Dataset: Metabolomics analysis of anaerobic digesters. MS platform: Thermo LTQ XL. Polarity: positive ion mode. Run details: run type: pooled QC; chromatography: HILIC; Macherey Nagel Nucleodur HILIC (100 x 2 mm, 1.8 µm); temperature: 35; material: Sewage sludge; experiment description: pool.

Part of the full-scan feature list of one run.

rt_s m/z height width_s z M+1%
908 256.952 2.8e4 4 - -
908 107.031 1.5e4 5 - -
908 335.947 1.2e4 7 - -
908 655.383 8.0e3 8 - -
909 90.526 2.4e4 7 - -
909 191.022 2.0e4 10 - -
909 118.086 1.4e4 6 - -
909 163.133 1.0e4 9 - -
909 415.958 8.0e3 7 - -
910 200.042 2.2e4 19 - -
910 98.000 1.1e4 6 - -
910 302.305 9.3e3 8 - -
911 200.027 6.1e4 12 - -
911 200.019 5.9e4 18 - -
911 158.985 2.7e4 15 - -
911 64.016 1.3e4 20 - -
911 222.026 1.2e4 26 - -
911 568.331 1.0e4 17 - -
912 256.973 1.1e5 119 - -
912 193.143 1.3e4 11 - -
912 326.066 1.1e4 35 - -
912 194.653 9.7e3 24 - -
913 307.488 2.2e4 40 - -
913 232.929 1.2e4 31 - -
913 164.120 1.1e4 12 - -
914 98.975 4.3e4 9 - -
914 436.944 1.4e4 48 - -
914 325.072 1.3e4 12 - -
914 455.347 1.3e4 49 - -
914 139.999 1.2e4 11 - -
914 239.106 1.2e4 13 - -
914 142.034 7.7e3 8 - -
915 259.060 1.2e4 30 - -
917 165.109 2.5e5 11 - -
917 59.059 3.4e4 6 - -
917 105.042 2.3e4 36 - -
917 268.099 1.3e4 6 - -
918 164.107 6.5e4 8 - -
918 200.018 4.8e4 8 - -
918 96.921 1.4e4 35 - -
920 112.895 2.2e4 27 - -
920 590.425 1.4e4 11 - -
920 256.953 1.4e4 12 - -
920 411.321 1.1e4 31 - -
920 158.000 9.5e3 19 - -
920 185.046 8.2e3 14 - -
921 158.985 2.4e4 13 - -
921 213.934 2.0e4 12 - -
921 60.057 1.0e4 30 - -
921 98.965 9.6e3 16 - -
922 241.529 2.2e4 19 - -
922 201.020 1.2e4 14 - -
922 212.086 1.1e4 8 - -
922 165.109 2.3e5 11 - -
922 240.015 1.9e4 19 - -
922 197.960 1.3e4 6 - -
922 168.122 1.1e4 16 - -
924 105.042 1.3e4 13 - -
924 61.047 1.2e4 21 - -
924 172.907 8.3e3 4 - -
925 120.966 1.0e5 74 - -
925 164.106 6.4e4 5 - -
925 256.939 9.6e3 4 - -
926 458.349 2.0e4 16 - -
926 164.079 1.5e4 30 - -
926 124.086 1.1e4 10 - -
926 260.957 1.1e4 12 - -
926 199.982 1.0e4 24 - -
926 306.264 9.4e3 13 - -
926 72.879 9.2e3 38 - -
927 81.987 5.1e4 40 - -
927 200.019 3.6e4 12 - -
927 200.042 1.8e4 67 - -
927 200.945 1.2e4 15 - -
929 98.975 5.0e4 4 - -
929 166.113 1.7e4 27 - -
929 139.991 1.7e4 22 - -
930 435.250 2.4e4 12 - -
930 82.026 1.2e4 12 - -
930 277.104 1.0e4 12 - -
930 256.945 1.5e4 13 - -
931 88.075 9.9e4 237 - -
931 101.071 5.9e4 46 - -
931 200.017 2.8e4 5 - -
931 200.063 9.8e3 24 - -
931 568.331 8.4e3 7 - -
931 164.125 7.7e3 6 - -
932 255.989 3.2e4 45 - -
932 197.955 1.6e4 29 - -
932 180.987 8.1e3 10 - -
932 415.957 8.0e3 15 - -
933 158.012 2.8e5 36 - -
933 287.116 8.1e4 47 - -
933 158.986 1.8e4 7 - -
933 200.012 1.5e4 24 - -
933 330.897 1.5e4 13 - -
933 355.945 1.0e4 4 - -
933 109.076 9.2e3 9 - -
933 139.992 8.8e3 9 - -
934 59.061 2.8e4 6 - -
934 370.295 1.3e4 116 - -
934 114.893 7.7e3 6 - -
935 298.994 2.2e4 47 - -
935 391.223 1.3e4 9 - -
935 177.006 1.3e4 29 - -
935 199.941 1.0e4 14 - -
935 146.099 8.4e3 11 - -
936 288.117 1.0e4 17 - -
936 222.026 1.0e4 12 - -
937 176.139 3.1e4 21 - -
937 326.067 1.4e4 78 - -
937 274.274 1.2e4 43 - -
937 98.000 1.1e4 13 - -
937 159.015 8.6e3 6 - -
938 117.113 1.6e4 6 - -
938 199.001 7.9e3 4 - -
939 104.992 2.3e4 19 - -
939 325.072 1.7e4 26 - -
939 150.094 1.2e4 54 - -
939 260.957 8.6e3 10 - -
940 164.106 5.8e4 13 - -
940 200.018 3.8e4 9 - -
940 158.986 2.4e4 9 - -
940 458.347 2.3e4 73 - -
940 256.952 1.6e4 9 - -
940 611.355 1.5e4 53 - -
940 200.014 1.4e4 8 - -
940 166.113 1.3e4 20 - -
941 164.118 1.4e4 14 - -
941 218.943 1.0e4 14 - -
942 98.975 3.0e4 12 - -
942 217.104 9.1e3 23 - -
943 590.425 9.1e3 27 - -
944 90.525 1.5e4 8 - -
944 147.112 1.4e4 10 - -
944 309.099 1.4e4 10 - -
944 202.056 9.6e3 10 - -
945 200.027 3.9e4 37 - -
945 164.103 1.9e4 20 - -
945 139.987 1.1e4 34 - -
946 98.975 3.0e4 7 - -
946 112.896 1.8e4 7 - -
946 158.987 1.4e4 8 - -
946 81.988 5.1e4 10 - -
946 77.071 2.5e4 46 - -
947 159.015 9.3e3 10 - -
948 104.992 2.4e4 18 - -
948 200.032 1.5e4 15 - -
949 200.018 3.5e4 12 - -
949 198.950 2.5e4 15 - -
949 112.895 2.2e4 15 - -
949 268.096 2.0e4 4 - -
949 191.022 1.2e4 34 - -
949 181.980 1.2e4 9 - -
949 259.060 9.5e3 7 - -
950 151.096 1.4e4 38 - -
950 164.100 1.1e4 20 - -
950 131.117 1.1e4 13 - -
950 158.001 9.5e3 13 - -
950 193.143 9.1e3 8 - -
951 105.042 2.3e4 19 - -
951 455.347 1.4e4 21 - -
951 139.991 1.2e4 43 - -
951 72.879 8.7e3 11 - -
951 163.132 7.7e3 19 - -
952 98.975 5.9e4 4 - -
952 277.478 1.6e4 12 - -
952 59.073 7.9e3 25 - -
953 74.096 1.1e5 66 - -
953 356.472 1.2e4 4 - -
954 81.987 4.8e4 15 - -
954 294.929 4.6e4 105 - -
954 117.113 2.6e4 18 - -
954 262.981 1.7e4 32 - -
954 60.045 1.6e4 8 - -
954 79.990 1.6e4 6 - -
954 166.114 1.1e4 19 - -
954 411.322 1.0e4 8 - -
954 301.983 1.0e4 18 - -
954 325.069 1.0e4 11 - -
954 200.027 4.5e4 12 - -
954 200.019 4.2e4 21 1 22
954 546.399 2.5e4 8 - -
954 139.999 2.2e4 10 - -
954 320.978 8.7e3 11 - -
955 59.061 3.7e4 6 - -
955 104.992 2.8e4 18 - -
955 104.107 2.0e4 5 - -
955 200.012 9.8e3 12 - -
955 282.014 8.0e3 5 - -
955 306.264 7.7e3 10 - -
956 204.141 1.3e4 26 - -
956 218.943 1.1e4 17 - -
956 139.991 1.1e4 32 - -
956 162.989 8.1e3 17 - -
957 98.975 3.2e4 5 - -
957 98.000 1.2e4 28 - -
957 268.103 1.2e4 29 - -
957 330.336 1.0e4 4 - -
957 59.047 9.2e3 36 - -
